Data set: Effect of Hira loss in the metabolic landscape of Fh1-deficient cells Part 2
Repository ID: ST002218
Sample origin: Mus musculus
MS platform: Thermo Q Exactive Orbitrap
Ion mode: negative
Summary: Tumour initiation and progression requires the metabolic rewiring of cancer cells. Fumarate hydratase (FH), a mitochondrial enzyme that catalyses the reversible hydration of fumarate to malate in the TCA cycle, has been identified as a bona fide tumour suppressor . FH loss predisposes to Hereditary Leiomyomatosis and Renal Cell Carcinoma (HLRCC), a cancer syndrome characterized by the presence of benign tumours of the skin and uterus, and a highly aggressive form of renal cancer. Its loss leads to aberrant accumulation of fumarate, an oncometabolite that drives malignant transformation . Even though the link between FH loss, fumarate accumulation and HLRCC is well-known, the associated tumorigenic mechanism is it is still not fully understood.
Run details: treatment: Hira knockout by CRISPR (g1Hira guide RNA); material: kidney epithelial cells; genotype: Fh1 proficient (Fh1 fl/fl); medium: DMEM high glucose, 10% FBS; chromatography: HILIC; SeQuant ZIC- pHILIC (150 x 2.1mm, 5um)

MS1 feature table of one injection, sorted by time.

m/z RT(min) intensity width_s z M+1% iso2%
218.905 13.55 1.1e5 6 - - -
336.878 13.55 1.0e5 15 - - -
345.025 13.55 9.8e4 9 - - -
272.915 13.55 8.2e4 19 - - -
229.047 13.55 8.0e4 9 - - -
406.014 13.55 7.6e4 6 - - -
238.901 13.55 7.0e4 9 - - -
103.999 13.57 3.2e5 18 - - -
97.959 13.57 2.4e5 11 - - -
118.942 13.57 1.6e5 10 - - -
314.886 13.57 1.2e5 8 - - -
404.043 13.57 1.1e5 11 - - -
336.868 13.57 1.1e5 8 - - -
336.859 13.57 9.5e4 5 - - -
150.056 13.57 6.8e4 35 - - -
85.030 13.59 6.4e5 59 - - -
117.019 13.59 6.1e5 20 - - -
111.009 13.59 4.3e5 10 - - -
196.885 13.59 3.8e5 24 - - -
314.896 13.59 3.5e5 13 - - -
219.187 13.59 1.2e5 260 - - -
434.854 13.59 7.5e4 14 - - -
73.030 13.61 8.1e5 8 - - -
294.862 13.63 9.1e4 24 - - -
352.959 13.65 1.0e5 9 - - -
254.991 13.65 8.0e4 8 - - -
101.024 13.67 4.1e5 34 - - -
412.883 13.67 2.9e5 63 - - -
370.969 13.67 9.5e4 9 - - -
390.901 13.67 8.8e4 33 - - -
273.002 13.67 7.2e4 6 - - -
158.925 13.67 7.0e4 6 - - -
292.924 13.69 5.5e5 47 - - -
103.999 13.69 3.4e5 132 - - -
244.997 13.69 9.7e4 8 - - -
133.014 13.71 4.4e5 46 - - -
406.035 13.71 9.0e4 112 - - -
198.893 13.71 6.9e4 39 - - -
94.981 13.73 8.3e5 10 - - -
73.030 13.73 7.8e5 38 1 6 -
580.939 13.73 5.0e5 18 1 10 -
700.896 13.73 1.9e5 20 - - -
722.879 13.73 1.2e5 19 - - -
624.902 13.73 1.1e5 15 - - -
158.926 13.73 7.1e4 19 - - -
300.950 13.73 6.8e4 13 - - -
602.923 13.76 5.9e5 22 - - -
504.929 13.76 4.7e5 18 1 29 20
402.995 13.76 3.7e5 19 - - -
251.962 13.76 2.8e5 18 2 17 -
334.880 13.76 1.3e5 44 - - -
290.968 13.76 1.3e5 9 - - -
168.981 13.76 1.0e5 10 - - -
678.916 13.76 8.9e4 16 - - -
820.855 13.76 6.7e4 22 - - -
493.946 13.76 6.6e4 16 - - -
154.966 13.78 6.9e5 13 - - -
442.017 13.78 6.8e5 19 1 13 -
78.959 13.78 5.9e5 8 - - -
197.895 13.78 2.2e5 57 - - -
372.985 13.78 9.1e4 14 - - -
124.040 13.78 8.9e4 307 - - -
170.997 13.82 6.1e5 91 - - -
111.009 13.82 4.5e5 5 - - -
504.945 13.82 2.2e5 22 - - -
275.018 13.82 1.9e5 32 - - -
194.900 13.82 9.7e4 42 - - -
117.019 13.84 6.1e5 13 - - -
604.071 13.84 2.1e5 10 1 21 -
282.962 13.84 1.2e5 29 - - -
84.009 13.86 6.6e5 42 - - -
288.987 13.86 1.4e5 13 - - -
78.959 13.90 5.4e5 10 - - -
111.009 13.92 8.3e5 6 - - -
87.009 13.95 4.1e5 10 - - -
404.054 13.95 7.7e4 68 - - -
504.012 13.95 7.3e4 48 - - -
191.129 13.97 1.1e5 318 - - -
191.010 13.97 7.1e4 14 - - -
98.025 13.99 7.3e5 32 - - -
198.918 13.99 1.3e5 125 - - -
205.035 13.99 8.3e4 23 - - -
111.009 14.01 9.0e5 5 - - -
116.929 14.01 7.7e5 33 - - -
85.030 14.01 4.8e5 19 - - -
87.009 14.01 4.4e5 10 - - -
178.884 14.01 3.0e5 57 - - -
134.895 14.01 2.6e5 5 - - -
296.820 14.01 1.5e5 4 - - -
101.024 14.03 4.1e5 37 - - -
191.011 14.05 1.3e5 18 - - -
532.843 14.05 1.0e5 61 - - -
370.021 14.05 8.8e4 11 - - -
377.013 14.05 7.3e4 20 - - -
78.959 14.09 4.7e5 5 - - -
254.913 14.09 3.1e5 46 - - -
189.004 14.09 8.3e4 18 - - -
111.009 14.11 9.4e5 19 - - -
117.019 14.13 6.6e5 15 1 6 -
579.955 14.13 1.6e5 21 - - -
220.900 14.13 1.4e5 81 - - -
503.961 14.13 8.9e4 22 - - -
699.915 14.13 8.4e4 19 - - -
525.994 14.13 6.8e4 27 - - -
80.965 14.16 2.9e5 128 - - -
422.088 14.16 2.5e5 8 - - -
601.938 14.16 1.4e5 20 - - -
503.946 14.16 9.7e4 24 - - -
173.009 14.18 5.4e5 13 1 7 -
78.959 14.18 4.5e5 13 - - -
87.009 14.18 4.4e5 8 - - -
100.986 14.18 2.9e5 30 - - -
134.895 14.18 1.2e5 5 - - -
290.945 14.18 1.1e5 10 - - -
434.865 14.20 1.5e5 74 - - -
456.848 14.20 8.1e4 96 - - -
482.981 14.22 1.5e5 23 - - -
251.470 14.22 1.5e5 20 - - -
136.962 14.26 1.1e5 245 - - -
126.056 14.26 6.8e4 75 - - -
89.025 14.28 8.4e5 44 - - -
191.011 14.28 1.3e5 11 - - -
96.960 14.30 8.7e5 15 - - -
98.025 14.30 7.2e5 6 - - -
147.030 14.35 2.4e5 29 - - -
720.969 14.37 9.9e4 10 - - -
117.019 14.39 6.2e5 13 - - -
96.009 14.39 3.4e5 43 - - -
698.987 14.39 2.4e5 9 1 21 -
796.964 14.39 1.1e5 9 - - -
622.992 14.39 9.5e4 10 - - -
289.010 14.39 7.2e4 8 - - -
84.009 14.41 6.7e5 33 - - -
601.010 14.41 3.3e5 9 1 16 -
274.873 14.43 1.8e5 86 - - -
170.943 14.43 6.7e4 9 - - -
163.077 14.45 6.5e4 9 - - -
376.100 14.47 7.3e4 8 - - -
73.030 14.50 6.9e5 13 - - -
85.030 14.50 4.7e5 19 - - -
78.959 14.50 4.0e5 8 - - -
111.009 14.52 8.3e5 18 1 7 -
338.989 14.54 6.4e5 76 - - -
358.870 14.58 8.1e4 48 - - -
98.025 14.64 6.0e5 8 1 9 -
134.895 14.64 8.0e4 76 - - -
73.030 14.67 7.6e5 29 - - -
117.019 14.67 6.0e5 16 - - -
78.959 14.67 3.9e5 27 - - -
87.009 14.73 4.8e5 33 - - -
191.011 14.73 1.1e5 23 - - -
99.926 14.75 7.6e4 8 - - -
238.898 14.75 7.2e4 30 - - -
336.888 14.79 2.1e5 112 - - -
238.911 14.79 1.5e5 81 - - -
152.927 14.79 1.1e5 89 - - -
101.024 14.81 3.8e5 29 - - -
191.011 14.81 1.0e5 28 - - -
98.025 14.83 6.3e5 8 - - -
111.009 14.86 7.7e5 20 - - -
521.984 14.86 5.9e5 41 1 12 -
117.019 14.86 5.7e5 9 - - -
191.012 14.86 1.3e5 8 - - -
174.988 14.86 8.0e4 6 - - -
118.952 14.90 1.8e5 245 - - -
543.951 14.92 8.4e4 30 - - -
117.019 14.94 5.8e5 5 - - -
85.030 15.00 4.7e5 57 - - -
225.008 15.00 1.5e5 6 - - -
117.019 15.02 5.5e5 8 - - -
87.009 15.02 4.4e5 11 - - -
286.013 15.04 1.4e5 207 - - -
209.009 15.04 9.2e4 11 - - -
180.952 15.04 7.1e4 114 - - -
323.146 15.07 1.3e5 15 - - -
428.017 15.09 1.0e5 106 - - -
112.937 15.09 9.7e4 33 - - -
78.959 15.11 3.2e5 17 - - -
84.009 15.13 6.3e5 49 - - -
191.011 15.13 8.5e4 32 - - -
73.030 15.15 7.0e5 13 - - -
96.009 15.15 3.2e5 79 - - -
89.025 15.17 8.6e5 13 - - -
111.009 15.17 6.0e5 18 - - -
87.009 15.17 4.3e5 5 - - -
98.025 15.23 7.0e5 38 - - -
285.135 15.26 3.3e5 238 - - -
313.186 15.26 1.5e5 11 - - -
287.039 15.26 1.2e5 16 - - -
265.045 15.26 7.4e4 13 - - -
194.906 15.28 9.2e5 114 - - -
265.057 15.28 4.3e5 14 1 7 -
385.016 15.28 2.1e5 14 - - -
243.075 15.28 1.2e5 10 - - -
115.921 15.28 7.7e4 10 - - -
136.040 15.28 7.4e4 167 - - -
241.145 15.30 1.4e5 179 - - -
238.109 15.30 1.2e5 229 - - -
146.046 15.30 7.4e4 19 - - -
73.030 15.32 7.2e5 20 - - -
78.959 15.32 2.5e5 9 - - -
195.906 15.32 1.4e5 92 - - -
159.066 15.32 1.1e5 316 - - -
185.091 15.32 9.1e4 14 - - -
117.019 15.34 6.2e5 28 - - -
293.176 15.34 3.0e5 252 - - -
140.072 15.38 1.5e5 147 - - -
137.036 15.38 9.1e4 306 - - -
210.992 15.40 9.4e4 10 - - -
111.009 15.42 4.6e5 34 - - -
129.056 15.42 3.7e5 81 - - -
114.934 15.45 7.9e4 72 - - -
184.061 15.45 7.6e4 180 - - -
87.009 15.49 4.5e5 19 - - -
78.959 15.49 2.6e5 13 - - -
91.040 15.51 3.1e5 27 - - -
80.965 15.51 2.7e5 90 - - -
117.929 15.51 1.5e5 128 - - -
112.937 15.53 3.0e5 8 - - -
84.009 15.59 6.1e5 9 - - -
196.976 15.59 5.5e5 9 - - -
178.060 15.66 8.6e4 15 - - -
293.064 15.68 3.9e5 15 1 7 -
271.082 15.68 3.5e5 13 1 8 -
391.041 15.68 1.6e5 14 - - -
315.046 15.68 1.5e5 15 - - -
384.193 15.68 9.0e4 14 - - -
347.216 15.68 8.6e4 10 - - -
445.193 15.68 8.3e4 9 - - -
467.176 15.68 6.9e4 10 - - -
301.051 15.68 6.7e4 13 - - -
131.083 15.70 5.5e5 13 1 7 -
195.086 15.70 4.4e5 14 - - -
238.128 15.70 1.5e5 188 - - -
413.023 15.70 1.2e5 14 - - -
170.082 15.70 7.5e4 163 - - -
174.102 15.70 7.4e4 15 - - -
235.079 15.72 1.2e5 13 - - -
369.198 15.72 1.1e5 10 - - -
156.078 15.72 9.7e4 11 - - -
337.028 15.74 7.3e4 13 - - -
83.014 15.74 7.1e4 150 - - -
229.062 15.74 6.5e4 14 - - -
78.959 15.78 2.2e5 10 - - -
117.019 15.80 5.6e5 23 - - -
87.009 15.85 4.5e5 30 - - -
78.959 15.85 2.6e5 10 - - -
73.030 15.99 7.0e5 23 1 6 -
117.019 15.99 5.6e5 5 - - -
106.041 15.99 8.0e4 23 - - -
136.950 16.02 1.0e5 114 - - -
219.167 16.06 1.1e5 214 - - -
73.030 16.10 6.8e5 11 - - -
85.030 16.10 4.3e5 10 - - -
91.040 16.14 3.3e5 31 - - -
111.009 16.16 2.1e5 25 - - -
78.919 16.16 1.6e5 33 - - -
78.959 16.21 2.2e5 19 - - -
117.019 16.25 5.8e5 50 - - -
129.056 16.25 3.8e5 37 - - -
73.030 16.27 7.1e5 5 - - -
80.917 16.31 1.9e5 125 - - -
192.920 16.33 9.3e4 137 - - -
98.025 16.35 7.1e5 38 - - -
85.030 16.38 4.7e5 20 - - -
116.929 16.40 8.8e5 12 - - -
73.030 16.40 7.2e5 17 - - -
80.965 16.40 2.7e5 54 - - -
78.959 16.42 2.1e5 9 - - -
164.035 16.42 1.9e5 197 - - -
78.919 16.44 1.7e5 89 - - -
109.041 16.44 1.6e5 27 - - -
156.067 16.44 1.2e5 283 - - -
83.025 16.44 1.0e5 12 - - -
260.892 16.48 1.5e5 116 - - -
118.051 16.50 1.9e5 115 - - -
98.025 16.52 6.8e5 6 - - -
156.949 16.52 8.6e4 193 - - -
176.942 16.55 1.1e5 139 - - -
307.995 16.55 8.2e4 113 - - -
84.009 16.57 5.6e5 10 - - -
78.959 16.57 1.8e5 10 - - -
95.980 16.63 7.3e4 167 - - -
172.970 16.69 6.7e4 116 - - -
129.056 16.72 3.4e5 9 - - -
167.058 16.89 1.2e5 316 - - -
106.041 16.89 8.7e4 9 - - -
294.180 16.91 6.5e4 167 - - -
102.056 16.93 3.1e5 179 - - -
117.019 16.95 5.2e5 20 - - -
96.009 16.95 3.0e5 75 - - -
90.971 16.95 2.7e5 250 - - -
143.916 16.97 4.5e5 5 - - -
99.926 16.97 2.5e5 5 - - -
84.009 17.08 4.7e5 8 - - -
286.138 17.08 7.1e4 168 - - -
142.917 17.10 1.4e5 124 - - -
250.037 17.12 8.3e4 125 - - -
78.959 17.14 1.4e5 23 - - -
83.025 17.14 6.6e4 6 - - -
143.916 17.27 9.1e5 5 - - -
99.926 17.27 3.2e5 5 - - -
105.936 17.27 3.0e5 5 - - -
117.019 17.31 5.6e5 13 - - -
300.885 17.35 9.1e4 108 - - -
129.056 17.40 4.1e5 66 - - -
156.943 17.40 1.3e5 120 - - -
98.025 17.42 7.2e5 64 - - -
73.030 17.42 7.0e5 29 - - -
206.047 17.42 1.3e5 126 - - -
180.958 17.44 1.0e5 70 - - -
158.944 17.48 2.8e5 122 - - -
74.994 17.48 9.5e4 148 - - -
140.966 17.48 9.4e4 115 - - -
94.993 17.50 5.6e5 107 - - -
140.919 17.53 1.3e5 121 - - -
239.140 17.55 3.9e5 227 - - -
120.046 17.57 1.4e5 259 - - -
78.959 17.59 1.2e5 5 - - -
143.916 17.61 7.0e5 5 - - -
99.926 17.61 2.6e5 5 - - -
120.972 17.63 1.2e5 94 - - -
103.015 17.63 1.2e5 312 - - -
222.915 17.65 9.9e4 64 - - -
78.959 17.65 9.5e4 10 - - -
224.916 17.67 3.9e5 66 - - -
246.930 17.67 1.1e5 27 - - -
312.011 17.67 1.0e5 19 - - -
200.958 17.67 8.8e4 70 - - -
262.908 17.67 7.0e4 18 - - -
73.030 17.69 6.8e5 10 - - -
117.019 17.69 5.7e5 29 - - -
264.909 17.69 2.7e5 17 - - -
370.873 17.69 2.4e5 8 - - -
330.881 17.69 2.0e5 8 - - -
266.929 17.69 1.1e5 18 - - -
394.851 17.69 8.5e4 6 - - -
304.901 17.69 7.6e4 6 - - -
372.894 17.69 7.2e4 6 - - -
377.983 17.69 7.0e4 9 - - -
328.880 17.69 6.5e4 15 - - -
436.845 17.72 2.4e5 6 - - -
146.966 17.72 1.7e5 10 - - -
396.862 17.72 1.4e5 6 - - -
564.792 17.72 1.1e5 5 - - -
670.756 17.72 1.0e5 6 - - -
429.847 17.72 8.1e4 5 - - -
542.810 17.72 6.5e4 5 - - -
376.866 17.74 1.8e5 6 - - -
588.794 17.74 1.0e5 6 - - -
449.844 17.74 8.4e4 5 - - -
101.981 17.74 8.0e4 8 - - -
577.803 17.74 7.0e4 5 - - -
219.165 17.76 1.0e5 11 - - -
101.024 17.78 4.4e5 223 - - -
80.965 17.78 2.9e5 47 - - -
127.015 17.80 2.8e5 172 - - -
92.026 17.80 1.6e5 15 - - -
83.025 17.80 1.2e5 11 - - -
125.036 17.80 7.1e4 22 - - -
94.030 17.82 1.4e5 75 - - -
838.057 17.84 2.2e5 18 - - -
106.041 17.84 1.6e5 9 - - -
228.971 17.86 2.5e5 7 - - -
100.996 17.86 2.0e5 11 - - -
458.827 17.86 1.7e5 9 - - -
182.923 17.86 8.6e4 15 - - -
613.299 17.88 4.8e5 11 - - -
85.986 17.88 2.9e5 18 - - -
122.972 17.88 2.6e5 10 - - -
83.726 17.88 1.8e5 14 - - -
169.968 17.88 1.8e5 13 - - -
100.975 17.88 1.8e5 10 - - -
93.019 17.88 1.7e5 337 - - -
219.181 17.88 1.2e5 13 - - -
188.914 17.88 1.2e5 10 - - -
74.962 17.88 8.4e4 18 - - -
101.013 17.88 7.7e4 23 - - -
168.973 17.90 4.9e5 19 - - -
522.864 17.90 4.8e5 11 - - -
228.917 17.90 4.3e5 14 - - -
188.932 17.90 4.2e5 14 - - -
719.263 17.90 3.5e5 13 - - -
246.898 17.90 3.4e5 11 - - -
124.972 17.90 3.1e5 19 - - -
633.295 17.90 3.1e5 10 - - -
231.943 17.90 2.9e5 6 - - -
138.999 17.90 2.9e5 14 - - -
381.880 17.90 2.6e5 13 - - -
185.976 17.90 2.5e5 9 - - -
866.719 17.90 2.3e5 10 - - -
213.971 17.90 2.3e5 14 - - -
315.402 17.90 2.0e5 13 - - -
655.290 17.90 1.9e5 14 - - -
163.017 17.90 1.9e5 14 - - -
229.026 17.90 1.2e5 13 - - -
392.856 17.90 1.1e5 13 - - -
162.985 17.90 1.1e5 7 - - -
845.225 17.90 1.0e5 9 - - -
248.895 17.90 1.0e5 11 - - -
